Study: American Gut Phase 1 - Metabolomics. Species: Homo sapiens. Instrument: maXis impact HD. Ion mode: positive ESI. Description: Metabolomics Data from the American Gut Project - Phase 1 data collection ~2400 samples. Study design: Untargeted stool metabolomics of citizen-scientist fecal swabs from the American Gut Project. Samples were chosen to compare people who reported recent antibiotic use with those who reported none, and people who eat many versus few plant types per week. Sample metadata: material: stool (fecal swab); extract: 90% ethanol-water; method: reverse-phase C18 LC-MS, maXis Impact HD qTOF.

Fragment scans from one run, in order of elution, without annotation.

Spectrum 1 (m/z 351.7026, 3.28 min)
87.0448 (49), 89.0599 (999), 122.0663 (44), 131.0701 (31), 133.0852 (584), 134.0892 (56), 144.0773 (598), 155.0983 (27), 166.0908 (484), 177.1118 (215), 178.1166 (45), 188.1035 (206), 210.1171 (91), 221.1391 (71), 222.1366 (32), 232.1304 (38), 254.1445 (31), 283.1731 (37)

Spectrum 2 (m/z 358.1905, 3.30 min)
80.0563 (120), 89.0588 (999), 103.0370 (140), 133.0841 (399), 144.0764 (252), 166.0901 (795), 168.1078 (129), 177.1119 (283), 188.1077 (171), 199.1246 (171), 217.1080 (125), 221.1390 (134), 232.1288 (223), 254.1419 (182), 340.2065 (237), 351.2195 (182), 351.6957 (136), 353.2461 (114)

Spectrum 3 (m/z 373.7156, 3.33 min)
87.0450 (59), 89.0596 (999), 90.0635 (37), 124.0798 (36), 131.0697 (36), 133.0855 (550), 134.0875 (43), 144.0772 (590), 155.1001 (37), 166.0911 (551), 167.0926 (31), 177.1110 (297), 188.1032 (390), 189.1046 (34), 210.1165 (188), 221.1376 (51), 232.1329 (65), 283.1749 (33)

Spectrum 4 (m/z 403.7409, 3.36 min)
80.0550 (63), 89.0601 (999), 133.0855 (654), 144.0777 (360), 155.0971 (81), 166.0911 (420), 177.1116 (481), 188.1030 (494), 199.1308 (87), 210.1175 (233), 221.1379 (152), 232.1297 (177), 381.1964 (80), 384.2351 (143), 384.7427 (95), 392.7477 (81), 395.2272 (469), 395.7295 (152)

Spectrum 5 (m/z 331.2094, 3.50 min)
131.0860 (14), 142.1221 (12), 151.0998 (15), 153.0535 (13), 156.1004 (12), 194.1097 (13), 222.1287 (12), 223.1092 (17), 230.1078 (16), 247.0740 (17), 265.1053 (12), 265.1464 (15), 277.0227 (12), 285.1366 (12), 304.1764 (12), 314.2336 (13), 329.1974 (100), 331.2094 (999)

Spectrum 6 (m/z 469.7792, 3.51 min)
80.0549 (81), 89.0597 (999), 133.0857 (899), 144.0777 (245), 166.0914 (293), 177.1108 (303), 188.1036 (320), 199.1264 (88), 210.1158 (300), 221.1378 (317), 232.1293 (203), 254.1443 (181), 276.1582 (122), 450.2826 (138), 458.7914 (203), 459.2940 (88), 461.2659 (560), 461.7674 (188)

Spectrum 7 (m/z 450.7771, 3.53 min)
80.0548 (189), 87.0452 (75), 89.0597 (894), 90.0629 (52), 102.0670 (130), 111.0734 (44), 124.0798 (167), 131.0699 (107), 133.0855 (999), 134.0889 (80), 155.0987 (280), 175.0982 (44), 177.1122 (481), 199.1261 (171), 221.1357 (130), 243.1464 (58), 265.1652 (57), 309.1900 (41)

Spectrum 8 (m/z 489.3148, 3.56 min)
89.0605 (843), 117.0887 (102), 133.0857 (999), 144.0775 (300), 166.0908 (168), 177.1117 (383), 188.1022 (296), 199.1295 (109), 210.1162 (252), 221.1371 (257), 232.1277 (178), 243.1506 (136), 276.1545 (107), 472.2921 (194), 480.8004 (382), 483.2770 (491), 487.2675 (184), 487.7634 (173)

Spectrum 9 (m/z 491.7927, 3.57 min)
89.0599 (810), 117.0927 (79), 124.0818 (83), 133.0853 (999), 134.0881 (76), 144.0773 (204), 166.0902 (268), 177.1112 (615), 188.1051 (306), 210.1165 (271), 221.1366 (260), 232.1284 (227), 254.1439 (169), 472.2896 (145), 480.8020 (118), 481.2975 (159), 483.2772 (605), 483.7762 (181)

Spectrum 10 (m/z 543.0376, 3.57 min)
191.9517 (59), 265.0038 (122), 266.0102 (286), 267.0076 (72), 268.0104 (116), 274.9991 (92), 276.0060 (163), 293.9885 (593), 295.9848 (158), 310.9880 (86), 311.9958 (199), 313.0002 (65), 313.9958 (70), 355.9699 (999), 356.9756 (335), 357.9696 (609), 358.9713 (146), 543.0399 (373)

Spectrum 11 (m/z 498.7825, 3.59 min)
89.0604 (767), 103.0370 (151), 131.0712 (184), 133.0855 (999), 155.1000 (212), 177.1108 (492), 199.1246 (199), 217.1058 (153), 221.1401 (315), 243.1515 (190), 254.1429 (188), 283.1732 (164), 481.2795 (149), 490.2657 (293), 490.7691 (179), 491.2664 (131), 497.2014 (190), 498.7895 (210)

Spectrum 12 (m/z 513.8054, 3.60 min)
89.0602 (684), 131.0716 (117), 133.0853 (999), 144.0771 (205), 166.0900 (350), 177.1112 (459), 188.1031 (183), 210.1174 (404), 221.1402 (181), 232.1294 (254), 254.1413 (247), 298.1697 (111), 502.8092 (182), 503.3209 (208), 505.2923 (713), 505.7936 (280), 511.3318 (122), 513.8044 (398)

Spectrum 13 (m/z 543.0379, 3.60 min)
265.0047 (78), 266.0124 (250), 267.0015 (56), 268.0090 (110), 274.9957 (55), 276.0053 (128), 278.0004 (55), 293.9875 (462), 294.9929 (61), 295.9883 (146), 310.9906 (73), 311.9993 (186), 313.9964 (65), 355.9712 (999), 356.9762 (278), 357.9684 (447), 358.9742 (136), 543.0350 (275)

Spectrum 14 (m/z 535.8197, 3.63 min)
89.0602 (999), 133.0847 (877), 144.0769 (287), 166.0880 (239), 177.1102 (733), 188.1033 (217), 210.1151 (270), 221.1376 (219), 232.1280 (280), 254.1433 (259), 276.1579 (184), 298.1687 (181), 524.8287 (411), 525.3338 (399), 527.3052 (896), 527.8036 (474), 528.3176 (222), 535.8166 (652)

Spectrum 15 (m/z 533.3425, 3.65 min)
89.0597 (858), 133.0855 (999), 155.1024 (124), 166.0889 (177), 177.1133 (266), 188.1046 (207), 199.1279 (108), 210.1163 (255), 221.1382 (223), 232.1298 (187), 243.1525 (128), 254.1426 (120), 265.1653 (116), 276.1585 (112), 516.3228 (93), 524.8254 (313), 527.3061 (518), 527.8225 (112)

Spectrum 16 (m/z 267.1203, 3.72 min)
83.0144 (61), 84.9578 (92), 97.1004 (61), 123.1142 (44), 128.9089 (53), 149.0094 (44), 151.0422 (90), 159.0049 (49), 160.1174 (75), 185.0729 (66), 187.1301 (95), 190.0731 (73), 207.0315 (53), 207.0970 (272), 208.1025 (105), 215.1119 (49), 265.1844 (61), 267.1196 (999)

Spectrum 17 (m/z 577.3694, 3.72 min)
87.0459 (201), 89.0595 (870), 133.0853 (999), 144.0774 (217), 166.0890 (163), 177.1079 (211), 193.0482 (163), 199.1252 (155), 210.1151 (201), 221.1388 (354), 254.1441 (170), 265.1586 (158), 569.3538 (437), 569.8516 (248), 571.3361 (468), 571.8325 (285), 574.3054 (150), 577.3715 (382)

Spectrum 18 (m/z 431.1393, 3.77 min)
89.0612 (13), 96.0819 (31), 114.0895 (16), 133.0846 (28), 153.1233 (13), 181.1017 (12), 225.0337 (14), 236.0300 (14), 248.0924 (27), 253.0256 (25), 301.0301 (379), 302.0324 (50), 384.1012 (40), 396.1062 (30), 413.1378 (34), 414.1128 (266), 415.1170 (25), 431.1408 (999)

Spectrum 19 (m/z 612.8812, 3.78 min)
89.0602 (746), 133.0854 (828), 166.0896 (173), 177.1105 (524), 210.1159 (181), 221.1381 (369), 243.1492 (163), 254.1386 (170), 301.1530 (163), 343.1653 (310), 344.1734 (576), 345.1783 (196), 468.2512 (739), 469.2550 (248), 593.3300 (587), 594.3336 (252), 611.3425 (999), 612.8871 (300)

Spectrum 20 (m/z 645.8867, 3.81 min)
89.0597 (890), 133.0849 (999), 144.0732 (147), 155.1019 (153), 166.0891 (138), 175.0990 (124), 177.1117 (923), 188.1036 (151), 199.1270 (281), 221.1410 (214), 243.1470 (283), 318.2061 (130), 634.8864 (563), 637.3819 (243), 637.8687 (214), 643.4092 (356), 643.9140 (218), 645.8854 (934)

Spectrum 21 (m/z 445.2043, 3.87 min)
80.0557 (111), 87.0431 (98), 89.0599 (279), 102.0678 (97), 133.0846 (242), 155.0993 (118), 177.1128 (215), 209.0239 (91), 236.0255 (86), 237.0199 (121), 301.0306 (881), 302.0272 (82), 411.1077 (76), 428.3135 (72), 429.1280 (99), 430.1128 (244), 430.3230 (118), 445.2027 (999)

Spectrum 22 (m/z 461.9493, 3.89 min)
80.0557 (115), 87.0450 (130), 89.0592 (779), 90.0646 (86), 102.0689 (190), 116.9595 (75), 124.0802 (320), 133.0868 (999), 134.0865 (144), 146.0933 (161), 155.0980 (451), 156.0967 (69), 175.0997 (84), 177.1111 (504), 199.1303 (199), 210.1165 (106), 402.1854 (75), 459.2104 (74)

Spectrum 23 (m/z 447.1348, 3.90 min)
124.1115 (29), 190.1194 (30), 200.1182 (26), 209.0259 (30), 218.0183 (69), 236.0305 (95), 301.0292 (999), 302.0336 (113), 318.0547 (36), 387.1362 (30), 411.1118 (28), 421.0254 (29), 429.1188 (178), 430.1046 (225), 430.3316 (28), 431.1208 (57), 445.2029 (51), 447.1335 (479)

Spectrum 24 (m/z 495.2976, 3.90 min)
89.0605 (178), 133.0856 (141), 144.0802 (77), 177.1113 (59), 185.1163 (43), 188.1061 (85), 210.1154 (47), 221.1397 (51), 232.1334 (40), 254.1404 (44), 389.1725 (34), 396.3251 (642), 397.3297 (201), 414.3358 (999), 415.3363 (208), 416.3514 (48), 493.2773 (47), 495.2946 (275)

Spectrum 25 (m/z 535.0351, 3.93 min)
102.0683 (48), 183.9527 (136), 188.0739 (230), 201.9642 (97), 259.9726 (66), 293.9562 (80), 300.9923 (112), 301.9796 (170), 302.9891 (812), 303.9914 (183), 304.9793 (50), 319.9915 (122), 347.9630 (87), 348.9759 (481), 349.9824 (87), 533.0359 (63), 533.2900 (155), 535.0353 (999)

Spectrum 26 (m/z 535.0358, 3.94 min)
142.0703 (67), 144.0823 (78), 183.9529 (130), 187.1248 (62), 188.0744 (330), 201.9679 (118), 229.1066 (59), 293.9531 (64), 300.9957 (97), 301.9828 (96), 302.9875 (530), 311.9659 (153), 319.9880 (57), 348.9755 (454), 349.9732 (76), 533.0531 (76), 533.2851 (204), 535.0352 (999)

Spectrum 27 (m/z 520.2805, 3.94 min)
87.0451 (49), 89.0598 (444), 124.0815 (81), 133.0874 (295), 134.0894 (70), 146.0949 (46), 155.1019 (41), 166.0891 (61), 177.1145 (252), 188.1059 (84), 216.1252 (41), 221.1359 (65), 232.1262 (49), 254.1315 (63), 298.1695 (42), 331.1777 (52), 437.2382 (42), 520.2797 (999)

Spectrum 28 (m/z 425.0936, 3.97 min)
89.0614 (87), 107.0864 (47), 126.0470 (42), 155.0974 (48), 160.0097 (42), 186.0788 (62), 190.0267 (42), 199.1382 (42), 210.0939 (48), 218.0206 (48), 263.1204 (51), 294.1983 (44), 300.9695 (53), 301.0305 (853), 302.0320 (164), 407.0798 (115), 423.1794 (117), 425.0952 (999)

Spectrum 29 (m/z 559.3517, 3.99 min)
89.0602 (55), 125.0950 (36), 133.0846 (70), 197.1184 (48), 215.1275 (999), 216.1308 (158), 259.1544 (154), 260.1591 (33), 303.1791 (171), 304.1792 (29), 347.2033 (29), 391.2355 (41), 523.3122 (200), 524.3181 (45), 525.3157 (31), 541.3205 (200), 542.3290 (87), 559.3506 (160)

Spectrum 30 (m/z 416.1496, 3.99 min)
81.0698 (75), 98.0972 (201), 176.9813 (24), 189.0574 (24), 209.0222 (114), 218.0209 (83), 219.0292 (49), 225.0339 (47), 232.0976 (113), 237.0257 (31), 253.0257 (37), 301.0294 (761), 302.0318 (114), 316.1146 (23), 318.0616 (33), 398.1184 (999), 399.1207 (147), 416.1495 (547)

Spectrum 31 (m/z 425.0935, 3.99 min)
117.0922 (59), 134.0282 (54), 175.0959 (57), 209.0200 (78), 210.0277 (83), 263.1481 (93), 281.0308 (56), 301.0294 (888), 302.0329 (268), 341.2966 (64), 363.1443 (70), 365.1585 (77), 367.1335 (59), 395.9917 (74), 407.0771 (144), 412.4941 (72), 423.1840 (62), 425.0921 (999)

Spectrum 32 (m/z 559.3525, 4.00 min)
89.0611 (242), 133.0849 (226), 155.1015 (50), 177.1087 (65), 188.1021 (96), 197.1194 (76), 215.1282 (999), 216.1317 (134), 221.1399 (52), 259.1545 (158), 303.1820 (62), 347.2028 (67), 523.3107 (222), 524.3125 (107), 541.3239 (321), 542.3276 (39), 557.3056 (59), 557.6434 (87)

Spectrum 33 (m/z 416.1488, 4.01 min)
81.0681 (52), 82.0727 (27), 98.0980 (155), 133.0826 (27), 177.1091 (34), 209.0196 (54), 218.0179 (97), 232.0966 (115), 236.0292 (49), 237.0165 (93), 253.0290 (35), 281.0226 (35), 301.0286 (789), 302.0273 (38), 398.1188 (999), 399.1228 (171), 400.1278 (49), 416.1475 (861)

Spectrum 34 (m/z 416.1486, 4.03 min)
81.0697 (49), 84.0795 (32), 98.0966 (119), 209.0222 (92), 218.0177 (51), 225.0336 (40), 232.0960 (118), 236.0280 (58), 237.0166 (53), 253.0280 (61), 301.0289 (999), 302.0310 (125), 315.1085 (28), 318.0575 (30), 398.1177 (930), 399.1233 (240), 416.1490 (468)

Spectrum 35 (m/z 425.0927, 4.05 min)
108.0451 (38), 135.0105 (26), 141.0748 (27), 153.0193 (57), 167.0495 (37), 173.1287 (30), 199.1312 (56), 203.0410 (34), 209.0237 (97), 218.0240 (62), 225.0339 (51), 236.0300 (28), 237.0183 (60), 282.0258 (27), 301.0300 (806), 302.0324 (125), 407.0860 (120), 425.0931 (999)

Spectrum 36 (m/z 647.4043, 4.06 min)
89.0603 (84), 115.0750 (35), 125.0964 (48), 133.0855 (132), 177.1138 (33), 197.1160 (54), 215.1270 (999), 216.1294 (66), 259.1549 (206), 285.1738 (41), 303.1776 (113), 347.2082 (95), 391.2342 (34), 611.3634 (146), 612.3643 (66), 629.3768 (224), 630.3743 (68), 647.4062 (330)

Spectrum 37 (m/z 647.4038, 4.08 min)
89.0596 (68), 133.0858 (80), 177.1120 (74), 197.1163 (53), 215.1280 (999), 216.1310 (161), 221.1452 (33), 241.1463 (33), 259.1535 (173), 260.1606 (30), 303.1826 (172), 347.2055 (66), 391.2272 (45), 611.3657 (108), 612.3668 (57), 629.3788 (141), 630.3791 (76), 647.4072 (250)

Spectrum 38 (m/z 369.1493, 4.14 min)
119.0839 (99), 131.0922 (73), 154.9394 (83), 181.0973 (78), 199.1055 (83), 201.0733 (73), 224.1716 (83), 241.1646 (78), 249.1093 (91), 251.1796 (86), 309.1191 (114), 321.1981 (75), 351.2123 (169), 352.2162 (83), 361.2069 (91), 367.1375 (154), 367.1871 (101), 369.1515 (999)

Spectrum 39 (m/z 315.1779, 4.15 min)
170.8828 (44), 186.1188 (39), 188.1019 (34), 201.1344 (40), 213.1029 (51), 214.1078 (73), 226.1158 (36), 227.1556 (58), 229.1333 (322), 230.1327 (57), 241.1010 (43), 257.1277 (187), 271.1454 (142), 289.1554 (60), 299.1347 (89), 313.1593 (52), 313.2687 (45), 315.1779 (999)

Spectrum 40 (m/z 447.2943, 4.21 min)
136.0647 (12), 193.0488 (42), 215.1290 (23), 237.0785 (28), 254.1446 (12), 271.2072 (13), 272.2117 (20), 273.1543 (14), 301.0299 (21), 385.1360 (13), 399.0998 (14), 428.2414 (14), 428.3170 (156), 429.3226 (43), 430.3303 (17), 445.1199 (27), 445.2271 (34), 447.2935 (999)

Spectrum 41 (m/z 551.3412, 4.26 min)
124.0796 (35), 137.0981 (34), 155.1019 (54), 175.1119 (35), 177.1093 (74), 199.0827 (34), 199.1322 (999), 200.1365 (192), 229.1470 (47), 264.1645 (33), 331.2357 (37), 413.1540 (34), 427.2097 (34), 470.2559 (33), 548.3096 (252), 549.2806 (58), 549.3484 (111), 549.3868 (80)

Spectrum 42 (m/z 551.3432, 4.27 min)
109.1006 (64), 133.0842 (56), 149.0948 (79), 157.0998 (63), 199.1338 (999), 200.1353 (125), 202.1702 (43), 225.1489 (43), 299.1782 (72), 300.1768 (135), 380.6856 (43), 424.2630 (82), 427.2680 (52), 472.8082 (48), 535.6542 (59), 548.3367 (79), 549.3464 (159), 551.3456 (138)

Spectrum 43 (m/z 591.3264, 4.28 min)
80.0550 (17), 89.0579 (24), 133.0832 (32), 155.1001 (16), 199.1327 (116), 299.1389 (175), 300.1416 (24), 301.0280 (17), 365.4350 (17), 409.1437 (20), 464.2164 (19), 466.2360 (286), 467.2362 (87), 504.2526 (18), 588.3210 (19), 588.3865 (34), 589.2991 (117), 591.3296 (999)

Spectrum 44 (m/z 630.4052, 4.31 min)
89.0589 (82), 133.0839 (228), 177.1144 (52), 180.1033 (51), 191.1079 (32), 199.1319 (999), 200.1367 (83), 227.1197 (45), 243.1619 (68), 311.1818 (46), 327.1348 (48), 332.2031 (31), 464.2685 (35), 507.3185 (47), 595.3730 (68), 596.3763 (83), 627.2611 (54), 630.4036 (514)

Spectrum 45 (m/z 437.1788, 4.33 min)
76.0386 (109), 83.0520 (99), 117.0667 (106), 125.1006 (102), 162.1019 (147), 164.0661 (89), 209.1530 (92), 231.1478 (102), 238.1733 (106), 239.1622 (99), 244.1341 (92), 267.9168 (170), 317.1370 (95), 320.9715 (92), 368.4473 (99), 385.2386 (99), 399.6537 (119), 437.1816 (999)

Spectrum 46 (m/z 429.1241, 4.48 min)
112.0777 (81), 133.0989 (35), 208.0180 (39), 209.0205 (140), 218.0173 (83), 236.0287 (40), 237.0145 (39), 253.0308 (63), 301.0288 (999), 301.0776 (35), 302.0332 (123), 411.1113 (547), 411.2869 (63), 412.3260 (60), 427.1902 (202), 427.2340 (88), 427.2702 (66), 429.1253 (549)

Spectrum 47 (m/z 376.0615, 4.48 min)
115.0754 (21), 209.0194 (72), 210.0217 (23), 218.0198 (47), 236.0300 (51), 237.0173 (35), 253.0264 (27), 281.0203 (32), 301.0284 (999), 302.0311 (167), 358.0585 (20), 376.0626 (119)

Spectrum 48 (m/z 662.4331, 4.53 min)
89.0612 (141), 131.0674 (64), 133.0847 (135), 143.1049 (999), 144.1082 (155), 166.0916 (115), 177.1117 (67), 230.1490 (54), 275.1497 (62), 308.0617 (53), 378.0460 (67), 526.7813 (64), 601.3445 (71), 635.7484 (56), 645.3970 (103), 646.4037 (93), 659.1850 (68), 662.4268 (721)

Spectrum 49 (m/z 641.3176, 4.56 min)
133.0871 (144), 143.1080 (158), 241.1275 (74), 273.1228 (89), 273.1601 (77), 301.1544 (436), 328.1435 (116), 329.1511 (100), 351.2210 (66), 380.1127 (70), 413.1770 (65), 429.1612 (238), 430.1725 (137), 431.1844 (110), 516.2325 (999), 517.2341 (191), 518.2450 (88), 641.3190 (465)

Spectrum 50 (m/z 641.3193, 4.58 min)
116.9093 (83), 155.0687 (96), 215.1802 (107), 243.1516 (186), 273.1612 (143), 301.1563 (393), 302.1609 (228), 303.2329 (81), 323.1879 (94), 399.2141 (87), 413.1723 (139), 429.1657 (166), 498.2230 (94), 516.2358 (999), 517.2383 (297), 638.3309 (83), 639.3640 (132), 641.3174 (523)

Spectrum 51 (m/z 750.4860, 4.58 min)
93.0717 (90), 107.0688 (87), 113.0957 (87), 143.1065 (999), 144.1074 (127), 145.0955 (90), 161.0971 (87), 182.1096 (85), 220.0750 (85), 244.1643 (79), 248.1613 (111), 341.1808 (92), 344.9950 (82), 383.1546 (87), 529.3796 (98), 664.3716 (87), 733.4561 (108), 750.4894 (756)

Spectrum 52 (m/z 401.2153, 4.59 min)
111.0429 (35), 131.9768 (53), 178.0858 (43), 195.1317 (42), 206.0540 (46), 231.0788 (37), 237.1629 (37), 333.1708 (38), 343.2126 (46), 363.1670 (41), 369.9641 (42), 382.0192 (38), 398.3476 (197), 399.2006 (96), 399.2513 (65), 399.2749 (100), 399.3457 (999), 401.2137 (877)

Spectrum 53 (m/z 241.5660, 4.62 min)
101.0059 (293), 109.1023 (128), 141.0938 (140), 141.1244 (98), 142.0682 (591), 143.0757 (149), 144.0642 (157), 148.0278 (174), 161.0658 (111), 173.0689 (136), 176.0168 (94), 185.0887 (106), 188.0757 (208), 189.0775 (94), 190.0332 (999), 191.0391 (272), 199.1405 (111), 211.0934 (128)

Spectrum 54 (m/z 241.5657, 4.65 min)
75.0072 (100), 85.0694 (115), 89.0051 (80), 101.0058 (296), 119.0140 (221), 120.0426 (223), 142.0317 (120), 142.0682 (361), 150.0340 (90), 152.0520 (73), 163.1518 (75), 182.0477 (85), 188.0713 (444), 190.0315 (999), 192.0340 (73), 207.1833 (98), 222.0129 (85), 223.1680 (88)

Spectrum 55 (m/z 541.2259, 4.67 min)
87.0450 (101), 109.1018 (109), 118.0784 (128), 125.0992 (107), 197.1524 (91), 218.2006 (93), 229.1492 (80), 234.1590 (124), 282.2117 (78), 301.1401 (80), 319.2258 (76), 371.2236 (83), 419.2213 (78), 438.2404 (87), 478.2829 (85), 533.2701 (85), 539.2070 (303), 541.2247 (999)

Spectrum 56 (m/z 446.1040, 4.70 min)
137.1817 (74), 149.1038 (72), 151.0647 (70), 158.1003 (72), 161.1307 (93), 209.0212 (152), 218.0151 (91), 221.1525 (78), 301.0297 (999), 302.0316 (406), 311.1818 (89), 385.2162 (82), 410.0894 (132), 428.0988 (339), 428.3146 (117), 429.0876 (78), 443.2653 (100), 446.1042 (224)

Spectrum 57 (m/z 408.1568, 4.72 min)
163.0474 (59), 180.0804 (158), 203.0590 (84), 204.0685 (80), 205.0737 (110), 206.0871 (174), 207.0935 (64), 232.0595 (56), 245.1303 (82), 263.0367 (56), 263.0838 (455), 264.0869 (128), 281.0947 (148), 291.0809 (59), 309.0905 (343), 310.0888 (99), 362.1721 (85), 408.1571 (999)

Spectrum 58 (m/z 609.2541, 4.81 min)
89.0581 (154), 116.0630 (108), 131.0842 (106), 171.1378 (119), 210.1208 (96), 227.1456 (121), 240.1325 (114), 241.0684 (139), 243.1786 (96), 443.2133 (106), 474.8708 (129), 488.9572 (121), 549.2202 (204), 551.2619 (108), 567.8476 (96), 606.3543 (164), 607.3309 (303), 609.2513 (999)

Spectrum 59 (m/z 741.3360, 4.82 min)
177.1133 (122), 299.1331 (176), 301.1544 (231), 332.1732 (81), 333.1807 (118), 346.1912 (166), 347.1957 (268), 405.2090 (143), 406.2131 (86), 421.2359 (117), 464.2184 (999), 465.2210 (457), 466.2266 (208), 589.3066 (660), 590.3084 (362), 616.2643 (164), 680.3603 (76), 741.3343 (293)

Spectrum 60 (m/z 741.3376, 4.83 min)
209.1116 (106), 299.1391 (187), 346.1907 (562), 347.1932 (117), 405.1984 (93), 406.2062 (153), 421.2366 (138), 447.2172 (106), 464.2193 (893), 465.2174 (600), 466.2129 (106), 571.2900 (131), 589.3081 (681), 590.3081 (172), 616.2537 (221), 737.4331 (104), 739.4733 (114), 741.3346 (999)

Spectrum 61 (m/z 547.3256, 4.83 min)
89.0593 (110), 177.1099 (106), 188.1136 (74), 197.1117 (84), 255.1476 (416), 256.1496 (246), 331.0986 (68), 335.1996 (76), 348.2069 (124), 350.6766 (76), 362.2253 (108), 404.2364 (76), 421.2422 (108), 422.2467 (685), 423.2566 (164), 449.3129 (72), 515.1290 (98), 545.3287 (999)

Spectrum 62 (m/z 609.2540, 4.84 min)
91.0572 (119), 117.0736 (85), 144.0750 (107), 177.1143 (133), 193.0939 (87), 197.1596 (85), 229.1538 (119), 233.0389 (116), 273.1879 (131), 309.1734 (131), 429.1987 (92), 474.7742 (95), 493.2068 (116), 549.2284 (223), 591.6976 (102), 606.3670 (99), 607.3179 (107), 609.2530 (999)

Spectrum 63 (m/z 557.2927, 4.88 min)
117.0702 (37), 117.0891 (63), 152.0091 (30), 215.1549 (32), 233.0097 (35), 237.1398 (30), 287.1827 (31), 291.2007 (31), 321.1276 (33), 355.1791 (29), 375.2176 (34), 380.9218 (35), 541.3817 (45), 547.3326 (31), 554.2695 (42), 555.2348 (44), 555.2868 (82), 557.2945 (999)

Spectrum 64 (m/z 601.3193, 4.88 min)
113.0612 (54), 133.0887 (55), 188.1022 (40), 213.1263 (48), 215.1411 (64), 225.1852 (82), 246.1599 (42), 272.1440 (38), 281.1812 (58), 289.1563 (129), 387.7636 (40), 419.2104 (73), 446.0495 (40), 539.2496 (42), 598.8248 (44), 599.2046 (49), 599.2761 (182), 601.3202 (999)

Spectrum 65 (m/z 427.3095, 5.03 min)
89.0598 (21), 171.1379 (999), 172.1416 (124), 409.2784 (112), 410.2838 (42)

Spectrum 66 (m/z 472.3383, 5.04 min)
89.0596 (37), 133.0861 (36), 171.1379 (999), 172.1414 (107), 177.1108 (21), 453.3067 (143), 454.3095 (47), 470.3324 (99)

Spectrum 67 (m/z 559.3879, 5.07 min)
89.0599 (45), 133.0856 (56), 171.1380 (999), 172.1416 (102), 177.1123 (33), 303.2176 (21), 541.3583 (252), 542.3617 (70), 559.3885 (169)

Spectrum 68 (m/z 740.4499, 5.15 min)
171.1377 (48), 172.1407 (23), 173.1447 (14), 595.3307 (28), 736.4983 (14), 737.5097 (14), 740.4496 (999)

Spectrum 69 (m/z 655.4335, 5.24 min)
98.9840 (111), 145.1006 (46), 147.1167 (97), 199.1483 (48), 213.1622 (43), 243.1363 (33), 307.2421 (71), 325.2532 (514), 326.2561 (136), 335.2377 (70), 353.2474 (189), 354.2503 (49), 371.2581 (999), 372.2608 (279), 373.2668 (33), 389.2689 (591), 390.2737 (163), 655.4318 (161)

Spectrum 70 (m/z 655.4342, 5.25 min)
98.9844 (129), 145.1011 (48), 147.1170 (111), 165.1279 (29), 197.1340 (33), 307.2419 (56), 325.2530 (422), 326.2557 (90), 335.2365 (73), 353.2467 (202), 354.2515 (47), 371.2586 (999), 372.2614 (223), 373.2668 (35), 389.2686 (618), 390.2722 (169), 391.2780 (35), 655.4343 (193)

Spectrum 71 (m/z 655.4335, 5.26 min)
98.9843 (103), 145.1006 (33), 147.1169 (78), 213.1623 (43), 267.1721 (39), 307.2435 (50), 325.2536 (486), 326.2564 (130), 335.2390 (64), 353.2475 (205), 354.2500 (44), 371.2585 (999), 372.2615 (292), 373.2628 (31), 389.2689 (631), 390.2722 (117), 461.1959 (31), 655.4338 (173)

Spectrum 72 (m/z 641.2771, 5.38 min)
143.0848 (57), 199.1462 (181), 200.1483 (60), 257.1908 (58), 259.1711 (82), 313.1878 (62), 357.1490 (95), 399.2142 (87), 461.2253 (52), 519.2529 (80), 521.2446 (110), 579.2765 (250), 580.2833 (102), 581.2624 (124), 582.2589 (71), 583.2631 (59), 639.3010 (774), 641.2818 (999)

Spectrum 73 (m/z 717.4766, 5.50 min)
119.0864 (56), 171.1376 (88), 185.1335 (84), 199.1511 (65), 225.1671 (143), 227.1781 (75), 241.1598 (60), 247.1689 (56), 319.2394 (70), 337.2536 (411), 338.2556 (139), 355.2621 (999), 356.2698 (259), 357.2812 (191), 373.2740 (758), 374.2769 (260), 375.2791 (57), 408.3098 (56)

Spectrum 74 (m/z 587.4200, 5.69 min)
89.0601 (43), 133.0863 (65), 177.1109 (27), 199.1692 (999), 200.1729 (122), 569.3893 (220), 570.3928 (72), 587.4192 (196)
